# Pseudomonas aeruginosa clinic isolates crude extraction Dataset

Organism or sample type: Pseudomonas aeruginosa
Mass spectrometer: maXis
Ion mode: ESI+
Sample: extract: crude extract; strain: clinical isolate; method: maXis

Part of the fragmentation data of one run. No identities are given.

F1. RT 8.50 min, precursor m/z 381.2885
# TOP, > 50 %
295.188 331.206
# HIGH, 15–50 %
112.025 122.010 130.998 143.001 225.047 235.125 313.195 314.200 323.213 333.218 334.193 341.227 342.235 350.857 359.233
# MID, 4–15 %
113.052 135.975 174.990 185.007 187.004 201.085 213.934 217.140 223.042 223.092 227.031 232.076 233.220 266.247 299.815 322.209 333.252 335.201 335.238

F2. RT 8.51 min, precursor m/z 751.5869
# TOP, > 50 %
393.288
# HIGH, 15–50 %
381.287 394.291 749.518
# MID, 4–15 %
141.029 164.003 179.140 214.085 248.783 253.046 266.161 296.107 299.161 306.729 313.074 382.289 395.206 395.290 396.213 397.766 428.351 471.318 523.276 595.300 596.304 609.497 714.041 748.544
# LOW, ≤ 4 %
126.997 184.070 309.120 337.759 466.233 493.403 563.936 574.761

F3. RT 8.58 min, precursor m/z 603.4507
# TOP, > 50 %
339.211
# HIGH, 15–50 %
118.038 321.202 322.212 340.217 357.224 542.341
# MID, 4–15 %
101.059 106.947 145.094 149.123 224.795 225.156 243.088 250.171 253.189 265.141 292.147 301.212 323.070 345.838 347.067 352.819 373.140 388.283 406.995 410.212 410.268 425.273 426.316 460.747 485.159 504.953 522.405 534.272 582.368

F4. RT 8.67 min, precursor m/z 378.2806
# TOP, > 50 %
245.152 378.278
# HIGH, 15–50 %
109.094 112.024 130.998 223.044 254.160 267.266 323.215 341.226 341.294 342.231 359.242 360.235
# MID, 4–15 %
63.068 96.983 97.952 100.016 110.102 111.934 113.029 123.111 176.134 199.132 236.133 239.725 300.308 304.125 313.199 331.112 334.310 335.165 341.038 343.297 359.192 365.754

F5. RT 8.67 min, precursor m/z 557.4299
# TOP, > 50 %
378.280 378.783
# HIGH, 15–50 %
379.283 379.789 380.275 380.783 406.233 413.732 445.824 487.308 554.358 555.332
# MID, 4–15 %
110.067 173.072 201.096 216.148 245.148 254.161 286.177 377.263 381.278 381.408 398.767 400.835 401.082 411.808 418.867 420.793 439.134 444.854 459.305 525.344 541.218 548.391 554.861 555.611

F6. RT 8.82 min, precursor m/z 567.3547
# TOP, > 50 %
277.171 327.153
# HIGH, 15–50 %
138.944 158.957 226.946 278.175 279.184 286.172 313.180 328.158 329.164
# MID, 4–15 %
140.064 162.941 185.974 220.131 238.904 261.156 262.856 269.969 275.339 280.197 288.189 294.275 300.139 312.152 316.660 317.077 326.874 327.385 435.191 460.843 478.152 541.723 551.404 553.335 565.467

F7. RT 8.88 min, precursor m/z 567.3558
# TOP, > 50 %
277.170 327.152
# HIGH, 15–50 %
278.173 279.186 329.166
# MID, 4–15 %
105.902 226.944 272.118 313.177 328.153 390.848 512.778 567.359
# LOW, ≤ 4 %
81.897 92.879 147.109 158.958 177.083 186.889 222.813 242.917 262.276 276.902 281.199 286.176 289.186 311.151 323.141 326.673 328.098 426.829 453.254 493.344 510.326 513.373 565.317

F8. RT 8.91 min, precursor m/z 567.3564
# TOP, > 50 %
277.171
# HIGH, 15–50 %
278.171 327.150
# MID, 4–15 %
226.944 279.184 328.154 329.156 567.358
# LOW, ≤ 4 %
70.948 147.114 159.962 189.928 206.995 220.982 242.772 276.823 280.185 286.179 292.926 295.180 302.892 308.166 312.147 313.176 314.206 316.175 329.111 370.272 388.860 419.143 481.765 483.784 488.296 503.149 538.233 551.320

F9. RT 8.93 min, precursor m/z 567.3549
# TOP, > 50 %
277.171 327.150
# HIGH, 15–50 %
278.174 328.156
# MID, 4–15 %
126.073 166.826 210.172 226.945 228.084 277.326 279.185 280.192 313.176 326.137 329.152 381.012 397.275 407.786 409.346 490.289 567.358
# LOW, ≤ 4 %
55.963 137.121 138.936 163.089 181.073 184.885 195.133 195.778 227.949 231.119 263.102 277.061 314.197 463.248 488.287

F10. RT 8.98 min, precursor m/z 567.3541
# TOP, > 50 %
277.171 327.151
# HIGH, 15–50 %
226.945 278.172 279.186 328.153
# MID, 4–15 %
158.961 170.118 205.150 237.106 237.943 250.090 256.087 258.982 261.073 275.072 280.188 284.014 286.123 286.175 288.192 313.171 326.145 329.161 372.445 382.703 390.839 418.968 443.211 453.394 531.439 564.369 564.460 565.183 565.373 567.356

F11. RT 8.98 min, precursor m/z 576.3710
# TOP, > 50 %
576.373
# HIGH, 15–50 %
90.980 144.075 232.137 390.857 406.706 452.260 565.396
# MID, 4–15 %
120.002 165.158 245.977 280.892 286.174 288.190 297.203 304.885 308.889 321.196 409.213 434.901 441.283 442.165 462.922 466.846 478.844 508.118 509.204 516.311 533.114 533.179 535.790 540.265 570.368 573.411 573.875 574.352

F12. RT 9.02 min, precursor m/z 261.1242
# TOP, > 50 %
175.060
# HIGH, 15–50 %
116.045 147.063 188.067 261.125
# MID, 4–15 %
64.003 64.997 73.939 130.043 134.087 140.967 156.982 159.067 168.988 171.837 175.949 176.062 177.060 187.055 189.072 199.916 200.093 202.080 206.117 213.251 233.107 233.192 236.931 245.768 248.119 249.148

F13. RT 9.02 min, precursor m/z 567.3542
# TOP, > 50 %
277.171
# HIGH, 15–50 %
278.171 279.184 327.152
# MID, 4–15 %
158.960 226.945 286.167 319.693 328.149 329.171 330.173 332.178 532.350 532.862 551.334 567.359
# LOW, ≤ 4 %
73.063 74.078 133.852 135.079 135.111 209.115 229.152 237.896 244.137 270.329 285.699 291.841 313.174 345.128 392.831 398.140 432.163 472.818 529.350 534.354

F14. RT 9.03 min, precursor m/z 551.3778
# TOP, > 50 %
551.380
# HIGH, 15–50 %
295.151
# MID, 4–15 %
135.081 149.135 149.884 162.946 173.075 199.171 224.813 227.087 239.114 282.017 298.910 320.127 342.981 361.226 370.835 377.174 377.823 379.201 379.236 390.839 394.145 399.212 412.842 429.241 432.349 438.150 490.316 491.308 493.081 512.612 516.722 533.387 548.287 549.322

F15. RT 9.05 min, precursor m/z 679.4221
# TOP, > 50 %
679.421
# HIGH, 15–50 %
355.062 490.346 505.337
# MID, 4–15 %
184.076 207.032 226.947 233.047 282.290 293.120 295.191 308.169 325.261 337.255 338.304 341.233 347.875 350.268 353.301 353.687 397.263 401.353 423.200 423.822 428.849 472.852 478.148 482.765 489.044 491.318 491.350 497.286 550.811 591.964 636.922 677.460

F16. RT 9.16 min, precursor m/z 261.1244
# TOP, > 50 %
175.058
# HIGH, 15–50 %
133.048 147.062 176.064 188.067
# MID, 4–15 %
59.974 122.083 130.057 156.837 159.065 161.043 175.001 175.151 186.042 186.084 187.057 189.070 192.908 203.209 218.112 220.229 222.932 247.095 247.120 248.122 259.145 261.124
# LOW, ≤ 4 %
174.044 175.119

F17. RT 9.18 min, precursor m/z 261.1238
# TOP, > 50 %
175.058
# MID, 4–15 %
45.018 59.925 75.021 97.089 107.099 130.041 130.061 141.849 146.053 147.061 148.888 157.054 165.900 173.929 174.061 176.060 186.054 188.066 189.068 189.140 194.900 202.079 203.084 204.094 217.082 218.923 219.215 231.089 247.124 249.116 249.141 253.081 259.145

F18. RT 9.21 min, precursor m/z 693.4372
# TOP, > 50 %
693.439
# HIGH, 15–50 %
282.270 689.404
# MID, 4–15 %
146.979 173.109 219.082 257.113 288.913 340.077 350.879 383.053 437.184 438.205 466.859 472.705 472.792 496.785 497.104 497.774 505.339 507.338 514.595 530.765 534.810 543.799 558.752 559.194 570.392 572.741 582.680 630.748 631.443 660.775 689.294 690.132 691.358

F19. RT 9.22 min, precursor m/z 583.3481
# TOP, > 50 %
583.346
# HIGH, 15–50 %
279.114 308.894
# MID, 4–15 %
99.986 123.074 226.946 235.093 244.921 255.226 279.141 280.122 296.189 297.135 301.203 312.878 327.216 332.882 343.139 380.857 383.041 384.826 401.201 427.368 444.221 446.248 497.308 498.822 511.756 520.332 521.326 522.340 527.078 532.797 538.593 556.671 581.375

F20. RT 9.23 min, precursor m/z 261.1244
# TOP, > 50 %
175.058
# HIGH, 15–50 %
130.061 147.064 188.063
# MID, 4–15 %
53.021 76.015 78.027 81.086 128.064 133.045 146.058 162.046 166.189 174.073 176.063 177.059 180.127 185.078 186.050 189.074 190.082 190.156 201.918 203.093 217.070 219.123 234.105 244.308 245.114 247.095 248.125 261.123
# LOW, ≤ 4 %
161.149 200.034

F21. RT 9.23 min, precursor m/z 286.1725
# TOP, > 50 %
175.058 186.049 286.172
# HIGH, 15–50 %
176.062 188.067 202.078
# MID, 4–15 %
47.915 54.956 100.115 132.040 132.083 146.057 147.062 148.071 159.062 166.821 174.049 187.053 189.067 200.063 201.071 230.106 240.913
# LOW, ≤ 4 %
101.085 136.951 140.960 156.084 159.926 172.071 175.022 196.977 209.010 222.915 260.870 279.128

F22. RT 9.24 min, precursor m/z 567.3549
# TOP, > 50 %
226.945 277.172 327.150
# HIGH, 15–50 %
158.957 260.158 278.174 279.185 286.177 313.179
# MID, 4–15 %
69.965 138.887 144.989 145.999 146.897 165.096 175.058 179.951 191.139 195.008 216.183 217.067 223.982 235.073 251.312 278.208 288.191 314.201 320.889 322.855 327.115 328.153 329.166 386.187 421.218 550.844 564.345

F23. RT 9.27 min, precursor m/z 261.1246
# TOP, > 50 %
175.057 261.125
# HIGH, 15–50 %
147.062 176.061 188.062 189.079
# MID, 4–15 %
51.041 57.951 102.043 103.054 112.991 130.064 131.048 134.047 135.058 143.997 145.080 146.057 148.987 162.054 177.062 186.053 190.071 200.068 202.079 203.090 232.173 237.949 238.766 243.817 246.108 247.117 249.144 251.306 255.829 258.870

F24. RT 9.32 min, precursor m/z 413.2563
# TOP, > 50 %
301.133 302.136
# HIGH, 15–50 %
171.000 189.010 220.947 226.899 226.929 300.873 413.252
# MID, 4–15 %
94.996 136.925 169.045 182.126 185.023 188.967 190.010 198.998 224.908 226.968 246.127 249.075 257.084 281.052 296.796 297.272 303.138 304.854 306.854 311.292 313.186 314.853 316.851 322.866 371.150 396.170 411.353

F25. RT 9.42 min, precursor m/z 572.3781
# TOP, > 50 %
572.379
# HIGH, 15–50 %
248.122 329.166 460.254 512.359
# MID, 4–15 %
170.219 220.126 230.108 234.111 249.121 249.144 266.134 279.184 280.190 319.188 374.833 377.085 400.237 443.747 461.264 513.375 560.465
# LOW, ≤ 4 %
116.022 170.011 286.167 313.091 330.122 335.187 348.124 412.842 460.794 461.550 471.836 514.345 557.300 570.254

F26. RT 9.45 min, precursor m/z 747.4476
# TOP, > 50 %
747.446
# MID, 4–15 %
194.993 227.958 284.162 312.289 322.309 352.842 361.223 397.219 413.266 430.886 477.157 502.908 538.302 561.765 577.239 577.486 578.501 584.223 589.798 605.240 608.754 609.082 636.747 639.395 651.177 658.614 685.463 700.357 713.143 719.846 729.438 742.759 744.448 745.337 745.478

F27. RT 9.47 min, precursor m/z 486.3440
# TOP, > 50 %
486.342
# HIGH, 15–50 %
158.957 374.221
# MID, 4–15 %
145.099 173.072 217.073 220.926 222.238 254.898 262.099 276.198 285.972 302.871 308.886 312.887 320.330 323.016 345.915 375.224 376.807 378.690 397.081 400.087 413.291 413.837 415.259 416.971 423.274 469.304 471.318 482.774 483.337 483.454 483.784 484.344 484.703

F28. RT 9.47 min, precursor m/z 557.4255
# TOP, > 50 %
557.425
# HIGH, 15–50 %
158.967 180.803 183.177 240.914 308.903 312.866 330.876 336.156 372.879 382.816 398.858 491.338 551.923 554.859
# MID, 4–15 %
148.955 161.131 220.925 250.166 265.164 288.914 302.176 306.962 311.289 326.921 342.855 353.866 376.874 400.835 486.364 487.337 515.317 522.308 547.790 555.536 555.836

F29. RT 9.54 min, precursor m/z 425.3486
# TOP, > 50 %
425.347
# HIGH, 15–50 %
222.902 240.911
# MID, 4–15 %
149.836 156.930 201.974 220.928 223.901 224.899 228.120 239.116 241.914 242.911 244.883 252.120 252.269 257.100 280.912 292.106 305.215 315.178 317.712 319.167 336.849 338.198 342.307 357.135 359.158 360.841 362.846 395.196 396.253 411.353
# LOW, ≤ 4 %
343.836 423.266

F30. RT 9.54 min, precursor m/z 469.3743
# TOP, > 50 %
469.373
# HIGH, 15–50 %
129.988 177.038 265.955 334.921 353.840 399.204
# MID, 4–15 %
130.968 158.954 186.887 189.170 195.879 198.857 222.751 243.091 254.237 263.860 268.126 282.229 283.240 315.115 322.870 327.212 336.780 351.054 398.406 406.341 406.385 412.144 415.267 425.335 430.511 462.931 466.520 467.300 467.367

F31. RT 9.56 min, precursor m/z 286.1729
# TOP, > 50 %
175.059 186.050 286.171
# HIGH, 15–50 %
146.055 174.051 188.067
# MID, 4–15 %
49.959 115.051 121.920 147.062 148.064 159.062 176.068 177.072 187.052 189.072 200.069 201.073 202.078 213.850 214.764 234.939 240.231 254.904
# LOW, ≤ 4 %
117.982 119.071 162.046 212.105 219.079 229.887 264.329

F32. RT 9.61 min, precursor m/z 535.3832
# TOP, > 50 %
535.385
# MID, 4–15 %
55.898 109.067 223.123 279.152 299.151 313.266 329.236 332.044 510.888 533.366
# LOW, ≤ 4 %
78.875 86.870 165.086 172.834 194.109 197.978 217.079 265.245 265.945 310.159 326.145 327.223 328.224 335.256 343.017 359.041 362.801 386.181 430.111 441.216 444.774 483.954 500.284 507.119 532.806

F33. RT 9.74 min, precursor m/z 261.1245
# TOP, > 50 %
175.058
# HIGH, 15–50 %
118.064 143.129 162.053 176.063 188.063
# MID, 4–15 %
98.960 131.064 137.111 142.060 146.102 147.063 148.892 151.804 159.042 159.060 171.993 172.069 174.893 186.061 187.058 189.067 204.174 209.883 234.111 245.114 246.998 247.123

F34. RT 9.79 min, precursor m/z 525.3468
# TOP, > 50 %
285.142 313.173
# HIGH, 15–50 %
286.145 314.175 525.346
# MID, 4–15 %
235.162 263.190 287.139 312.166 315.170
# LOW, ≤ 4 %
252.874 284.133 316.166 322.858

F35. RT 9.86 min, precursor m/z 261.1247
# TOP, > 50 %
175.058
# HIGH, 15–50 %
147.064 188.064
# MID, 4–15 %
118.059 133.048 136.068 142.134 144.042 146.052 148.059 159.052 161.068 170.019 175.978 176.065 176.116 187.053 189.076 190.083 202.071 207.100 223.797 236.136 244.106 248.122 259.126 261.121
# LOW, ≤ 4 %
134.137 175.154

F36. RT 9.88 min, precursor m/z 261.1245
# TOP, > 50 %
175.058
# HIGH, 15–50 %
188.064 202.085 248.126 261.124
# MID, 4–15 %
53.935 77.062 77.901 80.875 108.974 114.936 146.052 147.058 148.071 148.929 162.041 172.073 176.058 178.000 187.050 189.081 191.076 193.990 205.073 206.074 223.143 226.205 233.123 234.117 235.128 245.114 246.989 247.130 248.100 258.815 259.116

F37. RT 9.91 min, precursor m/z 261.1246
# TOP, > 50 %
175.058
# HIGH, 15–50 %
147.062 176.056 188.069
# MID, 4–15 %
101.103 103.983 117.956 118.057 119.066 130.068 146.066 159.065 166.836 170.092 174.785 175.209 189.068 197.994 214.819 222.069 222.113 230.086 232.100 233.104 243.156 245.127 246.083 247.133 248.127 261.122

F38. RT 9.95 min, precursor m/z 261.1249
# TOP, > 50 %
175.060
# HIGH, 15–50 %
55.067 102.067 107.854 123.920 131.066 138.115 176.064 188.064 189.070 203.095 204.094 259.178 261.128
# MID, 4–15 %
129.015 146.054 147.064 160.072 170.001 182.911 182.992 187.057 200.093 205.056 215.114 217.173 221.112 227.049 233.107 245.108 248.120 249.135 259.113

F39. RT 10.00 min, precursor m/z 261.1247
# TOP, > 50 %
175.058
# HIGH, 15–50 %
146.055 147.062 176.059 249.132 261.126
# MID, 4–15 %
104.044 107.132 140.184 145.973 156.079 158.088 158.922 159.057 162.046 174.052 177.059 178.167 185.075 186.088 188.066 189.066 218.767 232.103 244.109 245.117 246.111 247.111 248.116 248.138 249.154 251.296 259.148

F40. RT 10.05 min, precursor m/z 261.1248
# TOP, > 50 %
175.057 261.125
# HIGH, 15–50 %
147.068 176.063 188.065 249.128
# MID, 4–15 %
96.858 104.046 106.959 107.047 128.143 132.047 146.011 146.054 157.097 158.105 162.046 163.035 176.092 179.076 186.903 187.055 189.070 204.097 233.095 246.115 247.114 248.124
